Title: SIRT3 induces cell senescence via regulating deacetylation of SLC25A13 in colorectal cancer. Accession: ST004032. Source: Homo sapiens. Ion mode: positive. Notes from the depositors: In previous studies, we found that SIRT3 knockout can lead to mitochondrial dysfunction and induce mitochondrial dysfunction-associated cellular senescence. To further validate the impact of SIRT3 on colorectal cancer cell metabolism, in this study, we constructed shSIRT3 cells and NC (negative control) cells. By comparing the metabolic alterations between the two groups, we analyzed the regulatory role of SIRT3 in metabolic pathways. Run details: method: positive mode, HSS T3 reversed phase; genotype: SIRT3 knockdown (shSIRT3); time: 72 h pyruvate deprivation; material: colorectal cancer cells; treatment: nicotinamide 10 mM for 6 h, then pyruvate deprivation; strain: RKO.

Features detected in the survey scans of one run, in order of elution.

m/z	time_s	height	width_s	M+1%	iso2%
353.2969	703	4.9e5	29	-	-
356.2918	703	3.5e5	11	-	-
173.0953	704	2.2e6	4	-	-
256.2257	704	1.3e6	6	-	-
195.1370	704	1.2e6	5	-	-
336.3102	704	9.6e5	9	-	-
526.3110	704	8.3e5	37	-	-
183.1847	704	4.9e5	4	-	-
81.6178	704	4.9e5	19	-	-
504.3056	704	4.6e5	25	-	-
122.0597	704	4.4e5	10	-	-
540.3030	704	3.8e5	6	-	-
226.0109	704	3.3e5	5	-	-
274.6238	705	1.8e6	4	-	-
315.1185	705	6.1e5	4	-	-
394.2399	705	5.3e5	12	-	-
387.3601	705	4.0e5	24	-	-
112.0755	705	3.1e5	13	-	-
518.3218	706	5.5e6	11	29	-
538.4408	706	1.9e6	5	-	-
512.3324	706	1.2e6	5	-	-
307.7878	706	8.5e5	27	-	-
283.2405	706	7.6e5	4	-	-
506.3219	706	6.9e5	11	-	-
341.3033	706	4.5e5	18	-	-
301.2510	706	4.1e5	4	-	-
112.5195	706	4.1e5	20	-	-
549.3714	706	3.9e5	12	-	-
434.3370	707	2.9e6	24	33	-
84.5069	707	1.8e6	28	-	-
506.3583	707	1.0e6	12	25	-
118.0496	707	3.6e5	6	-	-
474.2568	708	3.3e6	5	26	-
410.2639	708	1.6e6	4	-	-
236.1632	708	1.1e6	5	-	-
136.1115	708	2.7e6	38	-	-
89.5068	708	2.5e6	7	-	-
109.0222	708	2.1e6	36	-	-
84.0640	708	2.0e6	55	-	-
253.6004	708	8.8e5	5	-	-
440.2749	708	7.9e5	5	-	-
408.2555	708	7.8e5	11	-	-
288.2517	708	7.8e5	4	-	-
138.9947	708	7.6e5	12	-	-
352.3191	708	6.9e5	9	-	-
532.3355	708	6.5e5	13	-	-
297.2409	708	5.7e5	14	-	-
76.0396	708	4.3e5	20	-	-
379.7225	708	4.1e5	11	-	-
724.4864	708	3.9e5	10	-	-
139.1111	708	3.7e5	10	-	-
406.7460	708	3.5e5	9	-	-
316.8091	708	3.3e5	12	-	-
227.1994	709	9.4e5	4	-	-
308.0386	709	9.3e5	20	-	-
249.1836	709	6.9e5	5	-	-
209.1890	709	6.8e5	5	-	-
802.5313	709	3.6e5	4	-	-
84.0581	709	3.1e5	12	-	-
770.5040	709	3.1e5	5	-	-
270.2777	710	8.6e5	14	-	-
658.3314	710	6.8e5	5	-	-
238.2154	710	5.5e5	5	-	-
79.8406	710	4.0e5	14	-	-
387.0449	710	3.2e5	4	-	-
385.2718	711	6.1e5	4	-	-
278.2464	711	4.0e5	7	-	-
251.1993	711	3.2e5	5	-	-
532.2772	712	1.8e6	6	30	-
104.1068	712	1.4e6	4	-	-
182.0084	712	8.9e5	4	-	-
521.2810	712	8.6e5	4	-	-
308.2932	712	7.0e5	13	-	-
295.1372	712	6.4e5	8	-	-
530.3211	712	5.0e5	20	-	-
480.3424	713	4.4e6	18	29	-
987.6355	713	1.9e6	5	59	-
361.2718	713	1.3e6	5	-	-
634.3313	713	7.4e5	6	-	-
346.2725	713	6.0e5	5	-	-
123.5790	713	4.4e5	5	-	-
401.2814	713	4.3e5	15	-	-
337.2717	714	1.3e6	4	-	-
300.2703	714	8.7e5	5	-	-
610.3318	714	7.5e5	7	-	-
81.6177	714	5.7e5	6	-	-
89.0598	714	3.5e5	10	-	-
816.5836	714	3.3e5	15	-	-
243.2544	715	5.0e6	6	28	-
485.5015	715	3.1e6	6	33	-
509.3408	715	4.9e5	6	-	-
364.3553	715	3.9e5	7	-	-
219.1733	715	3.2e5	7	-	-
452.3101	716	2.0e6	36	25	-
96.8406	716	1.3e6	8	-	-
548.2719	716	1.2e6	4	38	-
400.2784	716	1.1e6	4	-	-
244.2258	716	9.5e5	4	-	-
476.3109	716	6.2e5	7	-	-
498.3530	717	6.4e5	5	-	-
530.3555	717	3.2e5	11	-	-
454.3270	717	1.4e6	7	34	-
440.2748	717	1.0e6	4	-	-
294.7683	717	9.6e5	3	-	-
129.1269	717	7.1e5	4	-	-
336.3243	717	5.8e5	17	-	-
170.0956	718	2.4e6	5	-	-
354.3346	718	1.1e6	13	39	-
81.6178	718	6.1e5	11	-	-
96.8423	718	5.1e5	11	-	-
137.1068	718	4.2e5	13	-	-
99.0553	718	3.5e5	16	-	-
493.3741	719	3.5e5	12	-	-
407.3833	720	2.3e6	5	29	-
524.2723	720	2.0e6	4	-	-
195.1006	720	1.5e6	4	-	-
542.3190	720	1.4e6	7	34	-
278.6080	720	1.1e6	4	-	-
277.2148	720	5.9e5	8	-	-
436.2801	720	5.2e5	11	-	-
457.3477	720	4.6e5	12	-	-
139.1111	720	3.7e5	5	-	-
538.3842	720	3.4e5	17	-	-
421.1082	720	3.1e5	10	-	-
508.3737	721	5.1e6	19	27	-
466.2905	721	4.1e6	4	26	-
568.4540	721	4.0e6	4	-	-
227.1993	721	1.7e6	5	-	-
500.2722	721	1.6e6	8	-	-
430.8859	721	1.4e6	4	-	-
432.8827	721	1.2e6	4	-	-
428.8891	721	7.6e5	4	-	-
315.0432	721	7.6e5	9	-	-
590.3182	721	7.4e5	8	-	-
209.1889	721	6.5e5	4	-	-
379.3524	721	4.2e5	13	-	-
434.8800	721	4.1e5	4	-	-
376.2179	721	3.9e5	14	-	-
322.1887	721	3.5e5	7	-	-
299.2564	722	9.8e5	4	-	-
178.0676	722	8.9e5	4	-	-
281.2460	722	7.2e5	6	-	-
330.2443	722	6.2e5	4	-	-
317.0405	722	5.6e5	9	-	-
391.2823	722	4.8e5	12	-	-
79.8400	722	4.8e5	25	-	-
320.2542	723	5.5e5	5	-	-
226.1790	724	1.0e6	11	-	-
399.3560	724	7.7e5	6	-	-
223.9872	725	3.5e6	4	-	-
205.0161	725	2.0e6	27	-	-
104.1069	725	1.9e6	12	-	-
407.7536	725	1.5e6	16	-	-
690.4104	725	1.0e6	4	44	-
393.7382	725	9.7e5	16	-	-
130.5328	725	8.0e5	11	-	-
169.9765	725	6.5e5	6	-	-
392.7303	725	6.2e5	9	-	-
309.6503	725	5.0e5	7	-	-
770.5049	725	4.8e5	8	-	-
741.5544	725	4.8e5	7	-	-
478.3267	725	4.6e5	18	-	-
141.9580	725	3.7e5	6	-	-
802.5305	725	3.6e5	12	-	-
195.0644	725	3.3e5	7	-	-
110.5216	725	2.3e6	15	-	-
566.3184	725	1.1e6	7	-	-
420.7615	725	7.4e5	18	50	-
289.1370	725	6.3e5	5	-	-
99.0136	725	4.6e5	6	-	-
94.0451	726	6.3e5	15	-	-
158.1533	726	5.4e5	11	-	-
228.1947	727	1.1e6	12	-	-
370.3296	727	1.0e6	3	-	-
330.3046	727	5.7e5	4	-	-
209.1525	727	4.7e5	7	-	-
149.0226	728	3.7e6	5	-	-
279.1576	728	2.6e6	5	15	-
392.2521	728	1.5e6	3	-	-
241.2149	728	8.2e5	4	-	-
341.3031	728	7.4e5	12	-	-
209.0119	728	4.4e5	15	-	-
112.0177	729	5.1e6	14	-	-
542.3190	729	1.5e6	8	34	-
536.3683	729	1.3e6	24	-	-
184.9847	729	1.1e6	10	-	-
513.5324	729	8.7e5	5	-	-
112.5193	729	6.4e5	5	-	-
158.9853	729	5.8e5	8	-	-
273.7631	729	5.0e5	3	-	-
738.5012	729	5.0e5	19	-	-
175.1474	729	5.0e5	7	-	-
366.3048	729	4.3e5	6	-	-
153.9926	729	4.1e5	7	-	-
785.0799	729	3.9e5	4	-	-
678.5030	730	4.8e6	41	-	-
257.2699	730	3.9e6	7	30	-
81.3938	730	3.6e6	27	-	-
371.3562	730	3.1e6	22	-	-
338.2735	730	1.7e6	17	41	-
